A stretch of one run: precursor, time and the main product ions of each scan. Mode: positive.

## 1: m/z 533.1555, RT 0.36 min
abundant (above 25% of base peak): m/z 191.038	263.061	272.066	353.091	362.095
less abundant (5-25%): m/z 182.033	200.044	242.054	261.028	279.038	281.071	321.051	344.087	363.098	381.071
low abundance (below 5%): m/z 173.026	219.018	251.060	273.063	302.074	332.087	363.061

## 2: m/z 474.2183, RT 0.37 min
abundant (above 25% of base peak): m/z 86.097	132.102
less abundant (5-25%): m/z 145.052
low abundance (below 5%): m/z 163.060

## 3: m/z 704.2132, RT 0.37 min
abundant (above 25% of base peak): m/z 362.097	365.105
less abundant (5-25%): m/z 163.060	353.092	366.109
low abundance (below 5%): m/z 145.050	325.113

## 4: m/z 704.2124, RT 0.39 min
abundant (above 25% of base peak): m/z 362.097	365.105
less abundant (5-25%): m/z 163.060	366.109
low abundance (below 5%): m/z 145.049	325.113	353.091

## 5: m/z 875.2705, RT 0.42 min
abundant (above 25% of base peak): m/z 362.097
less abundant (5-25%): m/z 363.098	533.155
low abundance (below 5%): m/z 353.092	533.658

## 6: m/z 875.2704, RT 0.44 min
abundant (above 25% of base peak): m/z 362.097
less abundant (5-25%): m/z 353.094	363.099	533.154	533.656

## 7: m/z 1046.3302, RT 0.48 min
abundant (above 25% of base peak): m/z 362.098	533.153
less abundant (5-25%): m/z 163.060	343.125	363.101	365.104	533.657	534.162
low abundance (below 5%): m/z 325.111	364.097

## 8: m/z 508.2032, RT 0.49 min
abundant (above 25% of base peak): m/z 120.081	166.086
less abundant (5-25%): m/z 121.083	131.052	167.088	365.103
low abundance (below 5%): m/z 149.060

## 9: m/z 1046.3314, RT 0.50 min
abundant (above 25% of base peak): m/z 362.097	533.156
less abundant (5-25%): m/z 163.060	325.112	343.123	365.106	533.656
low abundance (below 5%): m/z 363.100	364.091	366.112	534.154

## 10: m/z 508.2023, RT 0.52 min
abundant (above 25% of base peak): m/z 120.081	166.086	365.106
less abundant (5-25%): m/z 103.055	121.085	149.059	163.058	362.102
low abundance (below 5%): m/z 126.054	131.051	132.053	167.089	191.042	264.070	266.068	279.036	366.143

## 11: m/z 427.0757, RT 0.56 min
abundant (above 25% of base peak): m/z 189.009	261.029	279.039
less abundant (5-25%): m/z 158.996	161.009	165.004	170.992	171.996	173.035	177.004	179.023	185.011	195.015	201.008	203.020	213.006	237.024	254.056	280.040	281.041	297.048	307.026

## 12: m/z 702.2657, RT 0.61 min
abundant (above 25% of base peak): m/z 163.061	362.097
less abundant (5-25%): m/z 145.050	272.066	325.112	343.123	353.092	363.100	365.107
low abundance (below 5%): m/z 281.074	344.090

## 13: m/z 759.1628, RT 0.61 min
abundant (above 25% of base peak): m/z 261.027	279.037	321.048	417.046	435.057	483.101	603.142
less abundant (5-25%): m/z 255.023	262.034	315.035	322.062	365.113	393.073	418.082	419.045	435.114	437.054	441.083	477.576	484.102	485.113	604.146

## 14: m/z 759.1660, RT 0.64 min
abundant (above 25% of base peak): m/z 261.026	279.040	321.046	417.046	435.057	483.100	603.146
less abundant (5-25%): m/z 262.033	322.054	365.105	381.064	393.067	419.045	437.053	441.092	450.510	474.071	484.102	484.135	574.572	604.150	721.188

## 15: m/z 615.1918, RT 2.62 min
abundant (above 25% of base peak): m/z 337.106
less abundant (5-25%): m/z 221.038	279.090	301.071	302.071	338.109	339.109	340.043	361.948	421.081	471.853	474.343
low abundance (below 5%): m/z 212.922	278.940	308.091	413.048	433.404	442.049	483.441	519.026	537.150	590.067

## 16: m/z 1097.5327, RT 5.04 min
abundant (above 25% of base peak): m/z 183.149	198.123	211.143	226.118	323.170	327.167	354.178	436.256	453.252	572.331	598.300	624.370	640.375	1059.617
less abundant (5-25%): m/z 169.133	261.124	421.279	470.241	493.279	663.409	753.436	946.543

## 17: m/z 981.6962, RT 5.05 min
abundant (above 25% of base peak): m/z 183.149	198.123	211.144	217.134	226.118	323.172	354.180	507.231
less abundant (5-25%): m/z 115.088	184.151	197.126	245.129	261.127	327.166	396.233	422.236	436.256	448.235	512.288	572.335	624.374	744.424

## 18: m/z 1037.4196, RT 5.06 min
abundant (above 25% of base peak): m/z 110.072	169.134	183.150	198.123	211.143	226.119	323.175
less abundant (5-25%): m/z 101.073	197.128	226.165	245.129	308.192	339.204	408.252	410.241	426.233	436.253	453.240	511.287	572.337	598.297	947.531

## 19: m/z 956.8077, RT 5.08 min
abundant (above 25% of base peak): m/z 183.148	198.123	211.144	226.118	323.170	436.258
less abundant (5-25%): m/z 129.101	197.127	227.125	252.110	282.191	309.159	325.187	327.167	337.146	339.232	340.183	354.175	511.284	533.302	624.378	889.512

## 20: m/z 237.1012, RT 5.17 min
abundant (above 25% of base peak): m/z 237.100
less abundant (5-25%): m/z 105.034	148.076	183.068	184.071	201.078	219.090
low abundance (below 5%): m/z 98.987	130.995	134.101	161.008	171.063	179.025	203.054	220.098	235.084

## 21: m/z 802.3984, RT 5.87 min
abundant (above 25% of base peak): m/z 220.037	337.272
less abundant (5-25%): m/z 250.049	338.274	438.193	448.125	556.310
low abundance (below 5%): m/z 141.993	198.918	221.041	261.154	304.085	342.108	350.145	402.171	443.420	557.297	766.387	784.379

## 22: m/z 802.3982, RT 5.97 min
abundant (above 25% of base peak): m/z 337.275	338.279	538.292	556.302
less abundant (5-25%): m/z 91.055	152.069	163.149	170.083	206.114	220.040	329.108	419.262	478.292	557.308	558.309	578.618	586.314	587.323	604.324	625.656	784.393	802.405

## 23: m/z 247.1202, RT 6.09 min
abundant (above 25% of base peak): m/z 211.101	247.122
less abundant (5-25%): m/z 114.093	118.992	124.091	161.061	162.112	167.029	185.049	202.963	203.174	223.080	229.115	231.095	235.009	235.089

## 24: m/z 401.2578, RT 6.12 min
abundant (above 25% of base peak): m/z 247.122	265.133
less abundant (5-25%): m/z 211.100	229.110	249.151	266.135	283.142
low abundance (below 5%): m/z 248.128

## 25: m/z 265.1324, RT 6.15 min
abundant (above 25% of base peak): m/z 229.110	247.123	265.131
less abundant (5-25%): m/z 155.039	211.098	212.103	248.129
low abundance (below 5%): m/z 124.992	141.021	147.033	150.971	151.976	187.028	195.057	205.159	210.931	212.174	230.115	249.129	249.156	253.806

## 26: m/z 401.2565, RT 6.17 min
abundant (above 25% of base peak): m/z 247.122	265.131
less abundant (5-25%): m/z 133.969	211.103	226.043	229.112	245.066	249.154	266.136	283.142	285.150	309.172	327.186
low abundance (below 5%): m/z 167.033	173.054	182.009	196.124	217.010	228.973	233.071	247.086	265.086

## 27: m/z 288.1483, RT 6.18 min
abundant (above 25% of base peak): m/z 211.102	247.120	265.132
less abundant (5-25%): m/z 118.066	141.090	149.059	153.015	153.035	155.016	164.986	207.106	218.010	229.115	233.066	248.121	249.123	250.066	252.085	257.105	266.137	283.140	283.164

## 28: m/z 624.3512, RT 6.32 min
abundant (above 25% of base peak): m/z 622.029
less abundant (5-25%): m/z 337.275	393.972	477.993	540.006	558.017
low abundance (below 5%): m/z 234.055	413.979	570.320

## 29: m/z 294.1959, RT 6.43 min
abundant (above 25% of base peak): m/z 131.001	167.024	223.050	257.142	275.154
less abundant (5-25%): m/z 103.045	107.078	137.061	149.013	158.925	164.129	164.983	187.117	188.989	205.042	219.193	220.179	225.110	232.093	239.131	257.207	276.155

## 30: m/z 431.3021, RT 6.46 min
abundant (above 25% of base peak): m/z 112.028	131.002	149.013	167.023	203.110	223.049	257.144	275.153	293.163	331.180	349.189
less abundant (5-25%): m/z 95.087	185.032	204.114	212.119	239.131	257.210	276.157	294.194	294.697	295.194	332.184

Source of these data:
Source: Homo sapiens
Instrument: maXis
Study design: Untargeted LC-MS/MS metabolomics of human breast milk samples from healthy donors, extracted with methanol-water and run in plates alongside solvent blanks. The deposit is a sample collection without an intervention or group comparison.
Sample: extract: methanol-water (4:1); clinical group: healthy; method: positive ESI, C18 RP-UPLC, maXis Impact, 5 uL injection; material: breast milk
Tags: breast milk, GNPS, SEED CMI
